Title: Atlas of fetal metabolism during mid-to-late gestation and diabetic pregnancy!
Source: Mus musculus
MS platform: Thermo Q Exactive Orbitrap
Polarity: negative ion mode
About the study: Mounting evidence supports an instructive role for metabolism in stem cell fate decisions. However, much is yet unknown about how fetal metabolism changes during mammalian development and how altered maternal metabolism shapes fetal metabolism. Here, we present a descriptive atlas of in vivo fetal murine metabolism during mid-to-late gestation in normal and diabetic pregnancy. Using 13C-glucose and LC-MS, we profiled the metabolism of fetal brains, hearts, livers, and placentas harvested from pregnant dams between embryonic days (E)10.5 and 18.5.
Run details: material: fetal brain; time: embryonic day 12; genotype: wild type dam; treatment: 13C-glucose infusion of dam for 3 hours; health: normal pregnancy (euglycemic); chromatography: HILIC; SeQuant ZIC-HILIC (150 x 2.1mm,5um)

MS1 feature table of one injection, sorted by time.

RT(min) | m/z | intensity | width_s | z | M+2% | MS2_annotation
1.67 | 340.246 | 3.2e5 | 25 | - | - |
1.67 | 412.186 | 3.2e5 | 17 | - | - |
1.67 | 213.147 | 2.9e5 | 17 | - | - |
1.67 | 253.143 | 2.7e5 | 14 | - | - |
1.67 | 436.279 | 2.7e5 | 20 | - | - |
1.67 | 256.099 | 2.5e5 | 17 | - | - |
1.67 | 373.231 | 2.4e5 | 23 | - | - |
1.67 | 255.192 | 2.3e5 | 23 | - | - |
1.72 | 157.121 | 6.5e6 | 17 | 1 | - |
1.72 | 417.152 | 3.0e6 | 20 | 1 | 4 |
1.72 | 312.252 | 2.2e6 | 20 | 1 | - |
1.72 | 310.236 | 2.0e6 | 23 | 1 | - |
1.72 | 314.268 | 1.7e6 | 20 | 1 | - |
1.72 | 280.314 | 1.2e6 | 28 | 1 | - |
1.72 | 155.105 | 6.9e5 | 15 | - | - |
1.72 | 500.274 | 5.9e5 | 23 | - | - |
1.72 | 401.157 | 5.8e5 | 23 | - | - |
1.72 | 308.221 | 5.5e5 | 23 | 1 | - |
1.72 | 326.231 | 5.2e5 | 20 | - | - |
1.72 | 720.891 | 3.5e5 | 28 | 2 | - |
1.72 | 478.289 | 3.4e5 | 20 | - | - |
1.77 | 143.106 | 1.3e7 | 14 | 1 | - |
1.77 | 233.074 | 1.5e6 | 14 | 2 | - |
1.77 | 165.039 | 1.3e6 | 17 | - | - |
1.77 | 280.217 | 5.9e5 | 26 | - | - |
1.77 | 467.156 | 5.4e5 | 14 | 1 | - |
1.77 | 201.122 | 4.3e5 | 14 | - | - |
1.77 | 452.274 | 3.4e5 | 20 | - | - |
1.77 | 582.336 | 2.9e5 | 23 | 1 | - |
1.77 | 480.306 | 2.8e5 | 26 | - | - |
1.77 | 283.215 | 2.6e5 | 26 | - | - |
1.82 | 328.247 | 2.3e6 | 17 | 1 | - |
1.82 | 556.321 | 1.8e6 | 23 | 1 | 6 |
1.82 | 163.074 | 1.3e6 | 14 | 1 | - |
1.82 | 202.052 | 1.3e6 | 14 | 1 | - |
1.82 | 148.950 | 8.5e5 | 17 | - | - |
1.82 | 584.352 | 4.6e5 | 23 | 1 | - |
1.82 | 143.069 | 3.3e5 | 20 | - | - |
1.82 | 141.090 | 3.2e5 | 20 | - | - |
1.82 | 242.174 | 2.6e5 | 9 | - | - |
1.82 | 185.116 | 2.5e5 | 26 | - | - |
1.82 | 482.250 | 2.2e5 | 31 | - | - |
1.87 | 129.090 | 3.6e6 | 14 | 1 | - |
1.87 | 170.116 | 1.9e6 | 17 | 1 | - |
1.87 | 239.174 | 8.9e5 | 14 | - | - |
1.87 | 313.117 | 5.1e5 | 11 | - | - |
1.87 | 431.131 | 3.8e5 | 20 | - | - |
1.87 | 341.278 | 2.5e5 | 28 | - | - |
1.87 | 232.067 | 2.5e5 | 14 | - | - |
1.91 | 352.150 | 1.2e6 | 11 | - | - |
1.91 | 227.174 | 5.0e5 | 11 | - | - |
1.91 | 171.100 | 3.6e5 | 23 | - | - |
1.91 | 156.101 | 2.6e5 | 26 | - | - |
1.91 | 357.237 | 2.4e5 | 20 | - | - |
1.91 | 136.038 | 2.2e5 | 11 | - | - |
1.96 | 273.126 | 8.5e6 | 8 | 1 | - |
1.96 | 129.054 | 5.8e6 | 8 | 1 | - |
1.96 | 601.323 | 4.8e6 | 14 | 1 | 6 |
1.96 | 190.143 | 3.6e6 | 11 | - | - |
1.96 | 300.158 | 2.6e6 | 14 | 2 | - |
1.96 | 288.179 | 7.3e5 | 11 | - | - |
1.96 | 188.036 | 4.5e5 | 11 | - | - |
1.96 | 152.532 | 3.7e5 | 11 | - | - |
1.96 | 226.143 | 3.4e5 | 14 | - | - |
1.96 | 240.122 | 3.1e5 | 11 | - | - |
1.96 | 159.100 | 3.0e5 | 17 | - | - |
1.96 | 207.010 | 2.9e5 | 8 | - | - |
1.96 | 599.310 | 2.7e5 | 17 | - | - |
1.96 | 154.085 | 2.5e5 | 11 | - | - |
1.96 | 213.159 | 2.4e5 | 8 | - | - |
2.01 | 199.143 | 1.8e7 | 11 | 1 | - |
2.01 | 135.043 | 1.3e7 | 11 | 1 | - |
2.01 | 115.074 | 1.3e7 | 8 | - | - |
2.01 | 112.984 | 3.0e6 | 8 | - | - |
2.01 | 615.302 | 1.8e6 | 11 | - | - |
2.01 | 254.114 | 1.4e6 | 11 | - | - |
2.01 | 181.132 | 1.3e6 | 8 | - | - |
2.01 | 200.127 | 7.3e5 | 11 | - | - |
2.01 | 202.106 | 6.9e5 | 8 | - | - |
2.01 | 242.138 | 6.7e5 | 11 | - | - |
2.01 | 307.147 | 4.6e5 | 8 | - | - |
2.01 | 306.074 | 3.8e5 | 11 | - | - |
2.01 | 157.085 | 3.6e5 | 14 | - | - |
2.01 | 243.158 | 3.0e5 | 20 | - | - |
2.01 | 172.096 | 2.8e5 | 11 | - | - |
2.10 | 101.059 | 1.1e6 | 55 | 1 | - |
2.10 | 103.038 | 5.0e5 | 27 | - | - |
2.10 | 172.989 | 2.9e5 | 15 | - | - |
2.15 | 190.052 | 4.1e5 | 43 | 1 | - |
2.15 | 115.038 | 3.9e5 | 34 | - | - |
2.20 | 148.999 | 2.6e6 | 22 | 1 | - |
2.20 | 186.111 | 1.5e6 | 53 | 1 | - |
2.20 | 179.009 | 3.5e5 | 22 | - | - |
2.20 | 91.020 | 3.2e5 | 25 | - | - |
2.25 | 121.041 | 4.3e5 | 9 | - | - |
2.30 | 121.022 | 5.6e5 | 12 | 1 | - |
2.30 | 121.031 | 4.7e5 | 35 | 1 | 70 |
2.30 | 121.018 | 2.4e5 | 12 | - | - |
2.35 | 121.027 | 8.6e7 | 38 | 1 | - |
2.35 | 134.045 | 5.3e5 | 38 | 1 | - |
2.41 | 121.023 | 6.2e5 | 35 | 1 | - |
2.41 | 121.024 | 5.2e5 | 35 | 1 | - |
2.46 | 117.054 | 4.7e5 | 47 | 1 | - |
2.51 | 125.033 | 3.0e5 | 35 | - | - |
2.57 | 121.043 | 5.5e5 | 13 | 1 | - |
2.67 | 194.011 | 6.1e5 | 35 | 1 | 5 |
2.83 | 87.043 | 6.2e5 | 47 | 1 | - |
2.88 | 217.002 | 3.3e5 | 38 | 1 | 32 |
2.93 | 133.990 | 3.6e5 | 25 | - | - |
3.25 | 218.101 | 6.1e6 | 51 | 1 | 1 |
3.25 | 437.210 | 3.5e5 | 38 | 1 | 5 |
3.30 | 111.018 | 1.5e6 | 38 | 1 | 2 |
3.30 | 87.007 | 6.8e5 | 38 | 1 | - |
3.52 | 130.049 | 7.0e5 | 45 | 1 | 5 |
3.62 | 189.002 | 1.0e6 | 32 | 1 | - |
3.62 | 117.017 | 8.0e5 | 38 | 1 | - |
3.62 | 379.012 | 4.3e5 | 22 | 1 | 3 |
3.62 | 161.007 | 3.1e5 | 35 | 1 | - |
3.67 | 166.016 | 4.6e6 | 41 | 1 | 10 |
3.67 | 89.023 | 1.3e6 | 22 | - | - |
3.67 | 356.026 | 5.0e5 | 22 | 1 | 11 |
3.67 | 134.045 | 4.3e5 | 32 | 1 | - |
3.73 | 103.038 | 2.7e6 | 48 | 1 | 1 |
3.83 | 89.022 | 1.2e7 | 10 | - | - |
3.83 | 92.032 | 3.7e6 | 10 | - | - |
3.83 | 181.048 | 7.7e5 | 35 | 1 | - |
3.83 | 112.050 | 2.6e5 | 42 | - | - |
3.89 | 196.026 | 4.2e5 | 39 | 1 | - |
3.94 | 164.069 | 4.9e6 | 23 | 1 | 1 |
3.94 | 160.059 | 9.3e5 | 42 | 1 | - |
3.94 | 178.016 | 4.8e5 | 36 | 1 | 4 |
4.00 | 89.013 | 9.2e5 | 16 | - | - |
4.00 | 89.030 | 5.9e5 | 13 | - | - |
4.00 | 89.028 | 3.2e5 | 13 | 1 | 18 |
4.00 | 89.017 | 3.1e5 | 19 | 1 | - |
4.05 | 92.032 | 3.0e7 | 13 | 1 | 1 |
4.05 | 91.029 | 8.5e6 | 32 | 1 | 1 |
4.05 | 89.032 | 1.1e6 | 13 | 1 | 48 |
4.05 | 89.019 | 6.0e5 | 29 | - | - |
4.05 | 89.018 | 2.3e5 | 32 | 1 | 47 |
4.10 | 90.026 | 1.2e7 | 26 | 1 | 3 |
4.10 | 187.040 | 1.7e6 | 29 | 1 | 17 |
4.10 | 89.014 | 1.0e6 | 13 | 1 | 11 |
4.10 | 190.050 | 1.0e6 | 29 | 1 | 8 |
4.10 | 186.043 | 3.9e5 | 29 | - | - |
4.10 | 89.029 | 2.6e5 | 10 | 1 | 22 |
4.15 | 92.032 | 2.8e7 | 26 | 1 | 1 |
4.15 | 89.031 | 7.3e5 | 10 | - | - |
4.15 | 245.076 | 2.6e5 | 29 | 1 | - |
4.21 | 89.022 | 8.0e7 | 13 | 1 | - |
4.21 | 166.052 | 3.4e6 | 146 | - | - |
4.21 | 135.064 | 1.0e6 | 16 | 1 | - |
4.21 | 92.042 | 2.5e5 | 23 | - | - |
4.32 | 89.022 | 5.6e7 | 19 | - | - |
4.43 | 152.000 | 1.1e7 | 23 | 1 | 4 |
4.48 | 130.085 | 7.7e6 | 38 | 1 | - |
4.48 | 128.033 | 1.9e6 | 38 | 1 | 8 |
4.48 | 193.070 | 1.1e6 | 32 | 1 | - |
4.48 | 89.015 | 2.7e5 | 29 | - | - |
4.53 | 217.081 | 3.4e5 | 32 | 1 | 16 |
4.58 | 146.964 | 5.3e5 | 13 | - | - |
4.58 | 160.096 | 3.5e5 | 35 | 1 | - |
4.58 | 158.116 | 2.4e5 | 35 | 1 | 23 |
4.64 | 103.013 | 2.7e5 | 32 | - | - |
4.69 | 202.106 | 2.8e5 | 41 | 1 | 19 |
4.74 | 155.008 | 6.8e5 | 32 | - | - |
4.80 | 187.070 | 3.7e5 | 28 | 1 | - |
4.85 | 144.028 | 2.3e6 | 28 | 1 | 3 |
4.85 | 178.070 | 1.2e6 | 31 | 1 | - |
4.85 | 126.018 | 1.1e6 | 28 | 1 | 2 |
4.85 | 116.070 | 1.1e6 | 31 | - | - |
4.85 | 116.033 | 2.9e5 | 61 | - | - |
4.90 | 146.044 | 7.9e6 | 25 | 1 | 46 |
4.90 | 119.033 | 2.4e5 | 57 | 1 | - |
5.01 | 189.038 | 3.8e5 | 22 | 1 | - |
5.06 | 203.080 | 2.3e6 | 28 | 1 | - |
5.06 | 124.989 | 1.0e6 | 22 | 1 | 4 |
5.16 | 199.035 | 1.9e7 | 28 | 1 | 1 |
5.21 | 399.079 | 1.4e6 | 16 | 1 | 3 |
5.21 | 221.017 | 3.7e5 | 35 | 1 | - |
5.21 | 389.046 | 2.6e5 | 22 | 1 | - |
5.21 | 373.000 | 2.4e5 | 35 | 1 | - |
5.21 | 421.061 | 2.3e5 | 25 | 1 | - |
5.27 | 391.062 | 1.2e6 | 25 | 1 | 3 |
5.27 | 410.122 | 2.6e5 | 31 | 1 | - |
5.27 | 157.023 | 2.5e5 | 31 | - | - |
5.37 | 191.017 | 1.7e7 | 35 | 1 | 1 |
5.37 | 129.017 | 7.5e6 | 38 | 1 | 1 |
5.37 | 383.044 | 1.5e6 | 19 | 1 | 3 |
5.42 | 85.028 | 3.1e5 | 41 | 1 | - |
5.47 | 163.059 | 9.6e5 | 28 | 1 | - |
5.47 | 173.055 | 2.5e5 | 45 | 1 | - |
5.47 | 372.968 | 2.5e5 | 41 | 1 | - |
5.53 | 294.991 | 5.3e5 | 51 | 1 | 3 |
5.53 | 376.115 | 4.7e5 | 28 | 1 | 5 |
5.58 | 116.070 | 4.8e6 | 25 | 1 | - |
5.58 | 166.052 | 3.0e6 | 64 | - | - |
5.63 | 243.060 | 1.2e6 | 29 | 1 | 2 | Pseudouridine, C9H12N2O6 [M-H]-
5.69 | 168.076 | 2.3e5 | 22 | 1 | - |
5.79 | 179.054 | 2.5e5 | 32 | 1 | - |
